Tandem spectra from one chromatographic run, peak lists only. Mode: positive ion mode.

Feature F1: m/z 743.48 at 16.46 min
195.0027[100.0%]
603.5344[38.5%]
549.4877[12.6%]
743.4823[7.7%]
550.4907[7.0%]
571.4689[6.1%]
431.0045[6.1%]
587.4908[3.1%]
196.0065[2.8%]
572.4702[2.6%]

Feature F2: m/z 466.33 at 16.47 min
294.3149[100.0%]
312.3254[64.7%]
448.3175[46.9%]
466.3278[44.8%]
295.3184[28.6%]
313.3288[14.6%]
392.2920[13.4%]
449.3205[13.0%]
191.1062[11.2%]
293.2083[9.8%]

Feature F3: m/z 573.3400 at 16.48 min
313.2733[100.0%]
184.0731[60.8%]
104.1073[26.8%]
314.2765[22.3%]
155.0101[20.6%]
261.0366[10.2%]
98.9844[6.9%]
239.2362[5.2%]
556.3737[4.6%]
513.2980[3.8%]

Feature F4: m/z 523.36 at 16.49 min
184.0731[100.0%]
104.1073[39.4%]
506.3593[7.6%]
86.0969[3.5%]

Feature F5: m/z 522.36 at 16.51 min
184.0731[100.0%]
104.1073[41.2%]
504.3442[7.6%]
86.0968[4.8%]
185.0769[4.5%]
505.3502[3.2%]
105.1108[2.4%]

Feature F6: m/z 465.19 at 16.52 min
294.3146[100.0%]
312.3253[73.2%]
465.1877[71.1%]
448.3180[62.2%]
293.2083[17.2%]
385.2914[14.9%]
392.2915[13.6%]
155.0101[8.6%]
294.2806[6.5%]
191.1066[6.1%]

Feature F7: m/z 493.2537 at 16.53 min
195.0028[100.0%]
168.0782[56.4%]
299.2578[38.8%]
363.1718[28.7%]
104.1074[15.6%]
184.0737[10.9%]
419.2332[10.3%]
364.1754[9.7%]
493.2495[8.7%]
176.9917[4.4%]

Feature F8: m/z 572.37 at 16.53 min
313.2730[100.0%]
155.0102[18.8%]
184.0731[15.2%]
261.0362[12.6%]
104.1074[8.0%]
160.0038[8.0%]
98.9845[6.7%]
513.2925[4.7%]
239.2363[3.8%]
109.0287[3.3%]

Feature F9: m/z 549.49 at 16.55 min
184.0732[100.0%]
138.0219[79.1%]
104.1074[25.7%]
533.2803[10.9%]
549.4880[10.7%]
363.2889[6.0%]
86.0970[3.7%]
81.0704[3.7%]
532.3742[3.6%]
95.0859[3.3%]

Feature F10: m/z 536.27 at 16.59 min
184.0732[100.0%]
104.1073[38.7%]
536.2730[22.9%]
518.3600[8.4%]
185.0768[4.7%]
86.0969[3.7%]
519.3610[2.8%]

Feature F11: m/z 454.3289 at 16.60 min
58.0659[100.0%]
299.2572[23.1%]
155.0102[11.6%]
69.0455[4.0%]
300.2602[3.7%]
106.0867[3.5%]
59.0691[2.3%]
95.0863[2.3%]

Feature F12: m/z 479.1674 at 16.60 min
479.1671[100.0%]
461.4283[48.9%]
423.3753[38.1%]
168.0783[18.8%]
462.4326[18.3%]
421.3581[9.7%]
227.1567[8.6%]
339.2887[8.5%]
69.0455[7.8%]
225.1410[6.7%]

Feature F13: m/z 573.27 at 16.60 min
313.2732[100.0%]
573.2667[80.9%]
184.0731[62.1%]
104.1073[27.9%]
314.2765[20.5%]
155.0102[19.5%]
261.0366[16.4%]
98.9847[9.2%]
160.0037[8.1%]
146.9814[5.1%]

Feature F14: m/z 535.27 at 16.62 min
184.0731[100.0%]
535.2698[53.1%]
104.1073[42.5%]
518.3600[10.5%]
86.0967[2.9%]
433.2696[2.1%]

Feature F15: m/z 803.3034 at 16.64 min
803.3019[100.0%]
191.1063[20.1%]
532.9131[4.1%]
105.0334[4.0%]
128.1579[3.8%]
285.8610[3.7%]

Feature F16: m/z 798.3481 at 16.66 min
191.1065[100.0%]
105.0338[33.0%]
425.1951[25.6%]
192.1103[10.0%]
357.1336[9.1%]
69.0705[8.9%]
195.0026[6.4%]
235.0967[6.3%]
573.2141[5.6%]
659.2812[5.3%]

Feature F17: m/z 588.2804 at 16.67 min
191.1064[100.0%]
215.1275[85.4%]
192.1100[13.2%]
327.2885[12.3%]
216.1310[10.5%]
105.0337[6.6%]
69.0707[5.7%]
129.0546[5.4%]
250.1773[4.4%]
147.0648[4.3%]

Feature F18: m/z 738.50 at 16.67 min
549.4877[100.0%]
550.4911[39.6%]
164.0081[22.0%]
597.4850[18.8%]
235.0964[12.7%]
321.1693[12.2%]
575.5030[8.9%]
695.4611[8.3%]
120.9663[8.0%]
598.4863[6.8%]

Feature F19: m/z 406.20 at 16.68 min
212.1180[100.0%]
406.2021[45.8%]
213.1209[14.8%]
313.1429[7.1%]
301.2516[5.5%]
195.0915[3.0%]

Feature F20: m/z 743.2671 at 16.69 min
195.0028[100.0%]
743.2655[83.3%]
595.2500[53.2%]
596.2511[17.4%]
603.5364[13.1%]
549.4886[12.7%]
321.1696[3.9%]
120.9665[3.3%]
95.0862[3.1%]
196.0064[2.7%]

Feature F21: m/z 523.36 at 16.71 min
184.0731[100.0%]
104.1073[37.4%]
506.3591[7.3%]
86.0969[3.5%]

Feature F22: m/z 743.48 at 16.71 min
195.0026[100.0%]
595.2503[95.5%]
596.2544[35.6%]
603.5342[34.6%]
549.4903[14.3%]
571.4704[8.0%]
550.4916[6.9%]
509.1786[3.7%]
587.4887[2.8%]
572.4716[2.7%]

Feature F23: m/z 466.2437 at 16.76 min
301.2003[100.0%]
215.1275[21.2%]
302.2036[18.4%]
449.2163[18.1%]
147.0650[9.6%]
294.3149[8.2%]
129.0546[7.6%]
450.2198[5.2%]
312.3253[4.1%]
69.0705[3.8%]

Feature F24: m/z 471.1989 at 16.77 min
471.1981[100.0%]
299.2573[33.3%]
300.2604[7.3%]
95.0861[1.6%]
81.0703[1.3%]
57.0707[1.3%]
109.1013[1.3%]
155.0099[1.2%]
83.0861[1.1%]
71.0862[1.1%]

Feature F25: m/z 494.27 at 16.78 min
195.0029[100.0%]
168.0782[74.2%]
301.1997[49.0%]
449.2155[37.9%]
299.2581[29.5%]
104.1071[25.1%]
184.0741[12.2%]
302.2041[12.1%]
450.2196[12.0%]
364.1764[11.9%]

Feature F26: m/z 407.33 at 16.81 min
212.1178[100.0%]
407.3290[49.0%]
213.1211[18.3%]
301.2521[10.4%]
281.1890[7.9%]
195.1220[7.2%]
313.1458[6.2%]
389.3180[5.4%]
89.0599[4.3%]
195.0910[3.9%]

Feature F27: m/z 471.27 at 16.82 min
299.2574[100.0%]
300.2609[22.9%]
97.1014[2.3%]
81.0704[2.3%]
95.0860[2.2%]
109.1011[2.1%]
243.2309[2.1%]

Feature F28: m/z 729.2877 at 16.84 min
729.2872[100.0%]
509.1776[11.6%]
221.1162[8.3%]
92.1067[4.6%]
361.1609[3.0%]
585.2332[2.6%]
64.9431[2.5%]
95.0498[1.9%]

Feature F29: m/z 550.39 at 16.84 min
533.2790[100.0%]
184.0731[47.6%]
138.0218[46.8%]
550.3881[8.4%]
104.1071[8.3%]
185.0763[3.3%]
95.0859[2.6%]
86.0969[2.4%]
120.0115[2.1%]

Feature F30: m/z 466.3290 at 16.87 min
294.3147[100.0%]
301.2010[50.8%]
312.3254[49.6%]
295.3180[25.5%]
448.3198[24.1%]
466.3265[15.1%]
313.3286[14.0%]
385.2932[12.1%]
392.2924[11.1%]
215.1272[9.8%]

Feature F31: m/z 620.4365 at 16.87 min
73.0291[100.0%]
89.0602[99.1%]
133.0860[77.3%]
277.2154[31.1%]
177.1116[25.7%]
57.0707[25.0%]
87.0446[20.5%]
233.1898[18.5%]
283.0188[16.7%]
165.0909[14.8%]

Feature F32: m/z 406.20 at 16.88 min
212.1178[100.0%]
406.2018[47.7%]
213.1213[14.4%]
313.1439[5.2%]
281.1889[4.8%]
389.3192[4.7%]
301.2517[4.5%]

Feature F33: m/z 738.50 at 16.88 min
549.4873[100.0%]
550.4901[44.3%]
597.4848[24.7%]
164.0079[23.4%]
120.9661[10.3%]
575.5002[8.8%]
598.4886[7.9%]
695.4611[7.4%]
738.5054[6.4%]
576.5065[4.4%]

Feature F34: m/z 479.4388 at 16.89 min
479.4379[100.0%]
461.4265[55.1%]
423.3760[27.2%]
462.4327[18.5%]
69.0456[12.3%]
168.0784[7.4%]
92.0993[6.3%]
227.1585[5.7%]
424.3807[5.2%]
321.3291[4.6%]

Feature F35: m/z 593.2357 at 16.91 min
593.2343[100.0%]
445.2187[65.9%]
446.2206[16.6%]
367.2817[9.4%]
104.1074[1.8%]
445.3115[1.7%]
427.2070[1.7%]
550.4745[1.4%]
184.0712[1.4%]

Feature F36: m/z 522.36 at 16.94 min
184.0732[100.0%]
104.1073[44.0%]
522.3534[18.8%]
197.0812[6.9%]
504.3435[6.3%]
185.0768[4.4%]
86.0969[3.8%]

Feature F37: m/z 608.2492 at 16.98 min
191.1063[100.0%]
235.0961[71.6%]
149.0231[21.3%]
425.1935[12.9%]
192.1093[12.0%]
467.3726[11.8%]
236.0988[8.0%]
105.0338[7.0%]
283.0180[6.6%]
69.0706[5.5%]

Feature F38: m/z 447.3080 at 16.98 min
447.3087[100.0%]
130.4900[1.9%]
304.5681[1.5%]
208.9460[1.5%]
146.3611[1.3%]
107.9667[1.3%]
68.7940[1.2%]
76.1543[1.2%]
61.1146[1.2%]
64.5957[1.2%]

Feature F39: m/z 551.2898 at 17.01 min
533.2787[100.0%]
184.0731[43.3%]
534.2819[41.9%]
138.0218[35.6%]
551.2892[27.2%]
104.1072[7.8%]
185.0767[4.5%]
81.0704[2.1%]

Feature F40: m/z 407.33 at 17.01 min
212.1180[100.0%]
407.3298[60.9%]
213.1213[20.5%]
281.1902[12.3%]
313.1444[6.9%]
195.1224[6.5%]
389.3190[6.4%]
239.1421[4.7%]
89.0600[4.3%]
185.0959[4.1%]

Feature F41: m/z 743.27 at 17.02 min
743.2659[100.0%]
195.0026[60.4%]
603.5342[24.8%]
549.4867[8.1%]
550.4928[4.5%]
571.4716[4.4%]
564.5093[1.4%]
394.2972[1.3%]

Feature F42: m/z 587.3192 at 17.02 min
327.2890[100.0%]
250.1770[17.3%]
328.2903[12.8%]
173.0211[9.9%]
98.9846[8.9%]
261.0370[8.7%]
397.2948[8.1%]
95.0861[7.5%]
109.0287[3.9%]
184.0734[3.8%]

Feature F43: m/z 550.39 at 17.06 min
533.2787[100.0%]
184.0732[34.3%]
138.0218[24.1%]
104.1073[6.5%]
550.3896[4.9%]
185.0761[2.9%]
109.1013[2.2%]

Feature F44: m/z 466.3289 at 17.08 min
294.3145[100.0%]
312.3256[61.3%]
89.0601[29.0%]
448.3182[28.3%]
295.3186[25.9%]
466.3291[16.3%]
133.0855[13.7%]
313.3287[13.3%]
294.2803[12.8%]
392.2905[10.9%]

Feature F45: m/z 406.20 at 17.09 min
212.1178[100.0%]
406.2016[46.0%]
213.1211[15.0%]
281.1898[10.4%]
313.1436[7.8%]
389.3202[5.0%]
239.1422[4.2%]
280.1818[3.8%]
185.0954[3.8%]
195.0910[3.4%]

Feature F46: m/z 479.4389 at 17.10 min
479.4377[100.0%]
461.4281[54.4%]
423.3736[35.4%]
462.4309[14.9%]
424.3784[14.8%]
421.3608[13.5%]
227.1569[7.4%]
228.1584[5.8%]
69.0452[5.7%]
225.1415[5.0%]

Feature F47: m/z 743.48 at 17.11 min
195.0026[100.0%]
603.5356[31.9%]
549.4875[12.2%]
550.4896[6.8%]
571.4699[3.2%]
589.5189[2.3%]

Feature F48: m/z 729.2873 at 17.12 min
729.2867[100.0%]
191.1065[11.1%]
69.0705[2.5%]
105.0341[2.4%]
240.8380[1.6%]
707.4626[1.5%]
418.8707[1.4%]
143.1132[1.4%]
75.0255[1.1%]
64.9154[1.1%]

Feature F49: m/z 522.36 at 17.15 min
184.0731[100.0%]
104.1073[40.9%]
465.1876[24.0%]
522.3555[15.0%]
504.3448[7.2%]
185.0764[5.0%]
80.9482[4.2%]
86.0971[3.5%]
505.3487[3.4%]

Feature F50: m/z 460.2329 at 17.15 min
191.1064[100.0%]
321.1692[58.3%]
235.0961[15.9%]
105.0337[14.3%]
192.1098[12.6%]
322.1724[12.2%]
69.0706[11.1%]
357.1327[8.4%]
253.1066[7.3%]
425.1948[5.2%]

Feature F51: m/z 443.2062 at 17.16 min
191.1064[100.0%]
361.2729[76.1%]
321.1691[51.4%]
105.0337[30.5%]
362.2764[28.0%]
69.0705[23.4%]
253.1065[15.3%]
235.0960[14.9%]
192.1098[11.6%]
322.1724[10.8%]

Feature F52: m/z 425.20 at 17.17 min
361.2731[100.0%]
362.2762[32.6%]
137.0595[16.5%]
425.1949[10.5%]
379.2845[10.0%]
239.1493[9.4%]
333.2782[7.6%]
89.0602[7.5%]
133.0859[6.6%]
105.0338[5.8%]

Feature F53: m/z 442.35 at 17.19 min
361.2729[100.0%]
191.1063[65.8%]
321.1691[42.8%]
362.2764[28.0%]
105.0337[12.6%]
235.0960[10.9%]
69.0705[9.2%]
379.2833[8.2%]
253.1063[7.4%]
357.1328[7.1%]

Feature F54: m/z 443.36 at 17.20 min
361.2729[100.0%]
191.1063[61.8%]
321.1690[36.9%]
362.2764[35.4%]
105.0337[12.3%]
235.0961[11.0%]
379.2836[10.2%]
69.0705[9.2%]
192.1097[7.7%]
322.1724[7.2%]

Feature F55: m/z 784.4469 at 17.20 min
149.0230[100.0%]
215.1269[55.7%]
235.0962[54.8%]
429.2466[48.2%]
515.3194[38.9%]
301.2010[25.8%]
147.0643[10.7%]
129.0544[7.2%]
283.1904[6.7%]
198.1221[6.3%]

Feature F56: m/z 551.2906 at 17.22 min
533.2785[100.0%]
534.2820[34.7%]
184.0732[34.3%]
551.2896[29.8%]
138.0217[18.3%]
104.1073[9.3%]
465.1884[6.7%]
95.0861[2.3%]
85.0288[2.1%]

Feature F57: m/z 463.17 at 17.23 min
463.1720[100.0%]
191.1066[13.2%]
192.1100[5.6%]
193.1127[4.2%]
323.1751[4.1%]
322.1725[1.8%]
105.0338[1.4%]
427.1995[1.1%]
324.1771[1.0%]
345.2794[1.0%]

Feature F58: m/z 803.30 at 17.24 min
803.3013[100.0%]
301.2006[40.4%]
321.1693[30.4%]
235.0962[26.7%]
149.0232[22.8%]
449.2171[20.6%]
535.2891[18.8%]
215.1274[12.7%]
683.3049[6.5%]
769.3745[4.8%]

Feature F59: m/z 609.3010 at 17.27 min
283.0185[100.0%]
327.2893[37.6%]
467.3721[16.1%]
235.0956[15.1%]
191.1067[14.3%]
328.2938[5.3%]
468.3739[4.5%]
176.9915[4.5%]
89.0605[4.3%]
109.1018[4.2%]

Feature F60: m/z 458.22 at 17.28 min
440.4088[100.0%]
191.1062[73.2%]
441.4127[36.7%]
149.0229[26.2%]
85.0653[22.6%]
233.0803[13.9%]
285.2417[12.4%]
286.2450[10.5%]
192.1089[5.1%]
421.3462[4.6%]

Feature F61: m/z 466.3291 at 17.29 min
294.3146[100.0%]
312.3258[42.9%]
448.3174[22.7%]
89.0602[20.7%]
295.3182[18.6%]
466.3266[14.2%]
155.0100[12.3%]
133.0857[11.4%]
313.3279[9.6%]
301.2019[9.4%]

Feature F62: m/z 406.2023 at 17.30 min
212.1179[100.0%]
406.2022[26.5%]
213.1215[14.5%]
313.1443[8.0%]
195.0917[4.4%]
119.0605[2.4%]

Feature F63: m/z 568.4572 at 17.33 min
368.3517[100.0%]
568.4561[29.5%]
123.1169[26.7%]
369.3549[25.7%]
311.2939[13.2%]
524.4623[4.8%]
328.3201[4.2%]
102.0915[3.9%]
394.3682[3.9%]
81.0703[3.5%]

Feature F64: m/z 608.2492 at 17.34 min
235.0962[100.0%]
191.1065[95.6%]
283.0187[39.6%]
327.2881[16.0%]
236.0997[14.1%]
69.0706[13.3%]
192.1102[11.8%]
149.0230[10.5%]
467.3715[9.1%]
105.0337[3.4%]

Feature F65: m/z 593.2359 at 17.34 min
593.2350[100.0%]
367.2809[11.0%]
184.0733[3.2%]
391.0941[3.0%]
191.1054[3.0%]
391.3552[2.9%]
276.0157[2.5%]
224.9717[2.2%]

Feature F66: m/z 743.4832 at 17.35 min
195.0025[100.0%]
603.5336[15.8%]
549.4895[11.3%]
571.4719[4.5%]
95.0857[3.9%]
380.8722[3.0%]
219.2104[2.9%]
121.1017[2.8%]
194.9555[2.8%]
574.7036[2.8%]

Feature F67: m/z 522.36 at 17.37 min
184.0731[100.0%]
104.1074[47.5%]
522.3563[14.5%]
504.3454[5.9%]
185.0766[5.6%]
96.9956[2.4%]
505.3484[2.2%]

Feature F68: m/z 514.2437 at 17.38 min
321.1691[100.0%]
104.0709[26.2%]
235.0956[23.5%]
322.1727[19.8%]
149.0224[17.0%]
198.9740[13.1%]
217.0853[4.9%]
105.0915[4.6%]
89.0602[4.5%]
133.0859[4.2%]

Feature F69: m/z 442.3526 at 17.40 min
361.2728[100.0%]
362.2762[26.3%]
137.0595[11.7%]
379.2834[11.7%]
333.2779[6.3%]
343.2622[4.9%]
315.2672[4.0%]
380.2872[3.3%]
95.0860[2.6%]
69.0454[2.4%]

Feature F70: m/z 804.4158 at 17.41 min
149.0231[100.0%]
235.0964[63.8%]
301.2008[58.7%]
215.1276[34.3%]
449.2143[25.8%]
535.2905[21.5%]
283.1895[16.7%]
147.0655[13.4%]
321.1709[8.0%]
302.2024[5.6%]

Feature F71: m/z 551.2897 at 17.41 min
533.2789[100.0%]
184.0731[34.3%]
534.2818[33.2%]
551.2897[29.5%]
138.0219[9.4%]
104.1071[5.3%]
85.0294[4.6%]
185.0767[2.3%]
81.0705[2.0%]

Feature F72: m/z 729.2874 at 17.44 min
729.2869[100.0%]
191.1066[13.7%]
92.0997[2.8%]
105.0342[2.1%]
379.1161[1.6%]
307.0734[1.6%]
122.0720[1.5%]
83.0305[1.3%]
192.0049[1.3%]
65.9515[1.3%]

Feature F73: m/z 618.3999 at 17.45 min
267.1223[100.0%]
323.1847[93.9%]
415.1746[46.0%]
471.2373[27.8%]
527.2996[24.6%]
324.1883[17.7%]
268.1258[13.6%]
416.1785[9.9%]
472.2398[9.3%]
433.1858[9.1%]

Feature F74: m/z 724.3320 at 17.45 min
191.1063[100.0%]
149.0233[47.1%]
351.1793[38.9%]
455.2073[31.3%]
235.0953[17.6%]
105.0337[16.7%]
192.1102[11.5%]
167.0338[10.3%]
456.2112[8.3%]
321.1690[8.3%]

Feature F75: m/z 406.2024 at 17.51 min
212.1180[100.0%]
406.2022[25.1%]
213.1214[14.8%]
313.1447[7.0%]
195.0919[4.1%]
119.0604[3.3%]
94.0655[2.7%]

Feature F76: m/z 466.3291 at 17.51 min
294.3148[100.0%]
312.3254[51.0%]
466.3329[20.4%]
448.3194[19.6%]
295.3162[12.5%]
313.3301[8.7%]
385.2923[7.6%]
294.2824[6.1%]
449.3161[5.3%]
155.0099[5.1%]

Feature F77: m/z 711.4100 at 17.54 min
711.4055[100.0%]
571.4689[39.8%]
164.0079[34.9%]
549.4882[21.8%]
669.4434[18.7%]
120.9661[11.8%]
413.2067[2.1%]
518.3763[2.0%]

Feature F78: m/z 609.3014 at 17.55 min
283.0186[100.0%]
327.2882[31.4%]
467.3723[13.1%]
468.3757[5.4%]
109.1016[5.3%]
197.0813[4.3%]
328.2930[4.0%]
609.3104[3.6%]
345.4138[3.3%]
589.9046[3.2%]

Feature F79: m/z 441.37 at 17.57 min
361.2729[100.0%]
69.0454[31.8%]
441.3711[17.4%]
385.3028[15.8%]
379.2838[10.8%]
423.3615[8.3%]
405.3527[7.4%]
303.2689[7.0%]
317.2833[3.1%]
333.2786[3.0%]

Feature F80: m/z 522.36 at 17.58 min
184.0730[100.0%]
104.1073[37.3%]
522.3569[12.2%]
504.3453[7.7%]
185.0762[6.5%]
92.1072[3.0%]
86.0967[2.3%]
505.3460[2.1%]
96.9956[2.1%]

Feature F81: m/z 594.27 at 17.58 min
149.0233[100.0%]
325.1429[77.5%]
235.0962[34.8%]
105.0338[30.8%]
326.1466[15.0%]
150.0267[6.6%]
69.0706[5.8%]
221.1173[4.8%]
167.0339[2.3%]
81.0705[2.1%]

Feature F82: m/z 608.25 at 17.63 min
425.1954[100.0%]
283.0183[48.0%]
191.1062[46.5%]
321.1688[29.2%]
426.1985[25.8%]
327.2887[19.2%]
467.3716[16.9%]
235.0964[14.5%]
357.1329[13.5%]
105.0338[7.9%]

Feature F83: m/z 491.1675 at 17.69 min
491.1670[100.0%]
363.1721[60.6%]
419.2332[22.5%]
307.1096[5.8%]
92.0986[5.7%]
95.0859[5.5%]
57.0708[3.9%]
243.1713[3.7%]
96.9957[3.4%]
443.1266[3.4%]

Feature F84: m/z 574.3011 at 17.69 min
191.1065[100.0%]
221.1171[47.7%]
227.1276[41.4%]
105.0338[19.3%]
192.1099[12.1%]
184.0731[9.7%]
435.2376[9.5%]
222.1204[7.8%]
349.1631[7.7%]
539.2656[6.5%]

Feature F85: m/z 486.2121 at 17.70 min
469.1853[100.0%]
383.1115[61.2%]
149.0233[45.4%]
470.1895[37.5%]
235.0962[37.1%]
401.1217[22.8%]
217.0859[19.9%]
69.0707[19.6%]
384.1171[14.5%]
199.0746[8.3%]

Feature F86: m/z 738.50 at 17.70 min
549.4878[100.0%]
164.0081[68.3%]
550.4897[46.8%]
120.9663[36.2%]
597.4883[34.1%]
575.5020[19.5%]
598.4871[15.7%]
95.0860[12.0%]
237.2207[11.8%]
576.5095[11.4%]

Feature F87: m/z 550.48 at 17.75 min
533.2788[100.0%]
550.4824[22.2%]
184.0730[13.8%]
85.0288[4.9%]
104.1073[4.1%]
534.2858[3.2%]

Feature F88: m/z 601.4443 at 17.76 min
601.4426[100.0%]
291.1929[50.7%]
89.0600[11.5%]
347.2176[10.1%]
92.0995[5.4%]
411.3100[5.4%]
341.3052[4.9%]
292.1964[4.0%]
133.0854[3.9%]
98.9848[3.8%]

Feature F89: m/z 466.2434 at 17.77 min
449.2163[100.0%]
235.0962[83.6%]
450.2197[31.1%]
236.0994[12.1%]
149.0232[11.1%]
321.1696[10.5%]
69.0706[10.1%]
303.1587[9.1%]
179.1064[5.8%]
167.0338[5.4%]

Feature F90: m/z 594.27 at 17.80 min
191.1064[100.0%]
221.1168[40.9%]
105.0337[22.0%]
192.1098[10.5%]
369.1328[5.8%]
222.1207[5.0%]
123.0441[4.4%]
69.0706[4.3%]
99.0809[4.3%]
149.0231[2.7%]

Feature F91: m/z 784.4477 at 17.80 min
449.2166[100.0%]
215.1275[89.9%]
235.0962[77.5%]
663.3388[45.6%]
301.2005[38.3%]
429.2495[34.5%]
321.1696[27.9%]
535.2888[25.7%]
147.0651[11.9%]
92.0989[11.6%]

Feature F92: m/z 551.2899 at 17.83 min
533.2790[100.0%]
534.2811[37.3%]
551.2882[27.3%]
184.0729[21.4%]
85.0289[17.8%]
104.1071[2.8%]
138.0215[2.4%]
92.1066[2.4%]
60.0815[2.3%]
95.0858[2.1%]

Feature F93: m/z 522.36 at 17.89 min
184.0730[100.0%]
104.1073[41.5%]
92.1060[5.4%]
96.9959[5.4%]
185.0786[4.0%]
362.7763[3.5%]
481.5184[3.1%]
418.2377[3.0%]
404.0610[3.0%]
264.2354[2.9%]

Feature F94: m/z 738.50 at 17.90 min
549.4868[100.0%]
164.0082[68.8%]
550.4919[41.3%]
597.4863[39.0%]
120.9661[32.8%]
598.4885[17.9%]
575.5015[14.9%]
311.2589[5.3%]
695.4585[5.2%]
576.5093[5.0%]

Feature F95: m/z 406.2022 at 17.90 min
212.1180[100.0%]
406.2021[23.0%]
213.1213[14.4%]
313.1438[7.7%]
301.2526[6.1%]
195.0912[4.9%]
211.1480[3.4%]
119.0606[2.9%]
94.0657[2.9%]
69.0705[2.3%]

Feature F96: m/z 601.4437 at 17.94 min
601.4433[100.0%]
291.1925[47.5%]
89.0606[9.5%]
347.2193[6.7%]
341.3052[6.1%]
133.0859[4.6%]
292.1943[3.8%]
173.0222[3.3%]
208.9892[3.3%]
221.1186[2.9%]

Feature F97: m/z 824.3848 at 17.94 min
321.1691[100.0%]
149.0232[50.3%]
235.0961[50.3%]
322.1726[14.1%]
555.2578[11.1%]
253.1066[9.5%]
167.0337[8.5%]
469.1872[7.6%]
69.0705[7.0%]
217.0859[5.1%]

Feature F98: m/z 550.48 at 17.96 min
533.2791[100.0%]
550.4823[30.6%]
184.0730[12.2%]
85.0288[7.9%]
491.1680[3.8%]
534.2814[3.7%]

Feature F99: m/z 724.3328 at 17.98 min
425.1948[100.0%]
191.1062[33.1%]
265.1062[31.3%]
426.1988[23.1%]
99.0808[21.2%]
149.0233[19.4%]
357.1328[19.2%]
235.0964[18.3%]
351.1807[12.7%]
105.0339[8.1%]

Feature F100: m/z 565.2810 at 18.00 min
565.2805[100.0%]
92.1058[10.2%]
187.9179[4.3%]
113.8478[4.0%]
65.8866[3.9%]
84.9380[3.8%]
88.0764[3.7%]
93.9805[3.6%]
124.0214[3.6%]

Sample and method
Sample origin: Theonella swinhoei
Instrument: Q Exactive
Preparation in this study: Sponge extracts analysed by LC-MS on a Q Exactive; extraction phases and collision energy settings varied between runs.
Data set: Theonella swinhoei (white chemotype)
